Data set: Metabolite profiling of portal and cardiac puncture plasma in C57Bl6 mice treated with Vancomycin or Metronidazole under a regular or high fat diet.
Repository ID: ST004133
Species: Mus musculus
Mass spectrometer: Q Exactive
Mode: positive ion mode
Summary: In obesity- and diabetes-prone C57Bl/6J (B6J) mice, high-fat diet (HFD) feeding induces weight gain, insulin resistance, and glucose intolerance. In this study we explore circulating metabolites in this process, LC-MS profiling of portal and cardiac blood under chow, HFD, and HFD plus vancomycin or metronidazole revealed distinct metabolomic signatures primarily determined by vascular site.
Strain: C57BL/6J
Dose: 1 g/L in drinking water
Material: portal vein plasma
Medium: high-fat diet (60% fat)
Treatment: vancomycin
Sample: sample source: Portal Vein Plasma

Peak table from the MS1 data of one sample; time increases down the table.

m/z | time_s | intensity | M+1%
234.068 | 401 | 1.9e5 | -
87.508 | 401 | 1.2e6 | -
798.590 | 401 | 5.8e5 | 48
768.546 | 401 | 5.3e5 | 53
196.142 | 401 | 1.7e5 | -
795.564 | 401 | 1.6e5 | -
426.355 | 401 | 2.0e6 | 28
743.573 | 401 | 3.6e5 | -
87.174 | 402 | 1.8e6 | -
742.569 | 402 | 8.2e5 | -
301.119 | 402 | 4.0e5 | -
755.534 | 402 | 1.9e5 | -
87.173 | 402 | 1.2e6 | -
87.619 | 402 | 5.8e5 | -
196.897 | 402 | 2.5e5 | -
84.282 | 403 | 1.2e6 | -
196.646 | 403 | 6.3e5 | -
209.091 | 403 | 4.2e5 | -
787.535 | 403 | 3.1e5 | -
87.733 | 403 | 2.4e5 | -
84.393 | 403 | 8.3e5 | -
770.561 | 403 | 8.1e5 | -
84.505 | 403 | 3.7e5 | -
771.599 | 403 | 2.4e5 | -
117.065 | 404 | 2.4e5 | -
193.095 | 404 | 1.9e5 | -
87.733 | 404 | 1.7e5 | -
771.566 | 404 | 3.2e5 | -
84.059 | 404 | 2.3e5 | -
84.507 | 404 | 1.9e6 | -
424.339 | 404 | 4.5e5 | -
160.067 | 405 | 2.0e5 | -
270.216 | 405 | 2.5e5 | -
84.730 | 405 | 1.8e5 | -
84.617 | 405 | 5.2e5 | -
84.619 | 406 | 9.9e5 | -
124.999 | 406 | 1.7e5 | -
189.639 | 406 | 8.2e5 | 12
640.275 | 406 | 1.7e5 | -
184.072 | 406 | 1.4e6 | -
189.889 | 406 | 3.0e5 | -
770.053 | 406 | 3.0e5 | 56
84.507 | 406 | 2.5e6 | -
760.666 | 406 | 2.5e5 | -
774.629 | 406 | 2.3e5 | 58
400.339 | 407 | 2.3e6 | 25
160.069 | 407 | 1.7e5 | -
74.096 | 407 | 2.8e6 | -
746.562 | 407 | 1.7e6 | 43
744.584 | 407 | 1.7e6 | 43
744.547 | 407 | 1.9e6 | 48
748.576 | 407 | 8.8e5 | -
769.551 | 407 | 3.3e5 | -
81.615 | 408 | 6.6e5 | -
84.731 | 408 | 2.3e5 | -
781.045 | 408 | 2.3e5 | -
730.532 | 408 | 2.2e6 | 45
81.616 | 408 | 1.1e6 | -
718.568 | 408 | 6.6e5 | 45
774.556 | 408 | 4.9e5 | 46
81.393 | 408 | 2.7e5 | -
776.606 | 408 | 1.8e5 | -
398.323 | 408 | 7.5e5 | 24
749.581 | 408 | 3.9e5 | 15
81.728 | 408 | 4.6e5 | -
754.529 | 408 | 3.4e5 | -
81.727 | 408 | 2.8e5 | -
120.080 | 409 | 2.0e6 | -
720.547 | 409 | 7.4e5 | 59
564.355 | 409 | 6.2e5 | 27
791.627 | 409 | 4.3e5 | 32
88.075 | 409 | 3.4e5 | -
158.091 | 409 | 2.7e6 | 6
768.579 | 409 | 1.9e5 | 45
188.070 | 409 | 1.6e5 | -
246.077 | 409 | 1.6e5 | -
648.375 | 409 | 1.2e6 | 36
371.324 | 409 | 3.1e5 | -
114.066 | 409 | 3.0e5 | -
427.300 | 409 | 2.5e5 | -
126.021 | 409 | 2.4e5 | -
704.516 | 409 | 2.4e5 | 51
369.283 | 409 | 1.7e5 | -
720.583 | 410 | 1.9e6 | 45
128.130 | 410 | 1.0e6 | -
706.532 | 410 | 2.2e6 | 41
301.282 | 410 | 4.1e5 | 17
309.178 | 410 | 2.9e5 | -
653.330 | 410 | 2.2e5 | 45
728.514 | 410 | 1.7e5 | 66
347.140 | 410 | 5.8e5 | 26
191.080 | 410 | 5.1e5 | 11
272.206 | 410 | 4.9e5 | 11
369.121 | 410 | 2.9e5 | -
393.306 | 410 | 2.4e5 | 25
204.044 | 410 | 2.2e5 | -
768.543 | 410 | 2.0e5 | 75
193.096 | 410 | 3.6e5 | -
202.052 | 410 | 2.7e5 | -
396.308 | 410 | 2.3e5 | -
